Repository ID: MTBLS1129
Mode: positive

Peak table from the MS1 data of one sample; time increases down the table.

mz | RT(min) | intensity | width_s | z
239.088 | 3.15 | 3.2e4 | 3 | 1
217.107 | 3.15 | 8.9e3 | 3 | -
229.142 | 3.16 | 1.9e4 | 6 | 1
358.713 | 3.16 | 9.9e3 | 2 | -
182.189 | 3.17 | 3.6e4 | 2 | 1
204.106 | 3.17 | 1.2e4 | 3 | -
618.641 | 3.17 | 1.0e4 | 3 | 3
241.105 | 3.18 | 1.0e4 | 2 | -
592.798 | 3.19 | 8.7e3 | 3 | 2
569.284 | 3.19 | 8.4e3 | 3 | -
373.214 | 3.19 | 8.2e4 | 2 | 2
362.223 | 3.19 | 7.8e4 | 2 | 2
381.197 | 3.19 | 7.1e4 | 2 | -
379.250 | 3.19 | 6.2e4 | 2 | 2
381.725 | 3.19 | 5.5e4 | 2 | 2
761.389 | 3.19 | 2.1e4 | 2 | -
229.139 | 3.19 | 1.7e4 | 4 | -
723.433 | 3.19 | 1.7e4 | 2 | 1
740.740 | 3.19 | 1.3e4 | 1 | -
392.189 | 3.19 | 1.0e4 | 3 | -
272.933 | 3.19 | 9.1e3 | 21 | -
384.204 | 3.20 | 3.2e4 | 3 | 2
255.942 | 3.21 | 1.2e4 | 2 | -
430.243 | 3.21 | 2.6e4 | 2 | 1
255.945 | 3.21 | 1.3e4 | 27 | -
97.992 | 3.22 | 5.2e4 | 118 | -
395.227 | 3.23 | 9.1e4 | 2 | 2
403.208 | 3.23 | 7.6e4 | 2 | -
784.773 | 3.23 | 9.5e3 | 2 | -
403.742 | 3.24 | 9.4e4 | 2 | 2
384.236 | 3.24 | 6.9e4 | 2 | 2
406.218 | 3.24 | 4.3e4 | 2 | 1
805.418 | 3.24 | 1.9e4 | 2 | 1
414.202 | 3.24 | 1.3e4 | 2 | 1
767.459 | 3.24 | 1.2e4 | 2 | 1
404.741 | 3.24 | 8.3e3 | 2 | 2
545.555 | 3.25 | 1.9e4 | 2 | 2
545.306 | 3.25 | 1.5e4 | 2 | 2
339.046 | 3.25 | 3.4e4 | 3 | 1
232.169 | 3.25 | 2.2e4 | 2 | 1
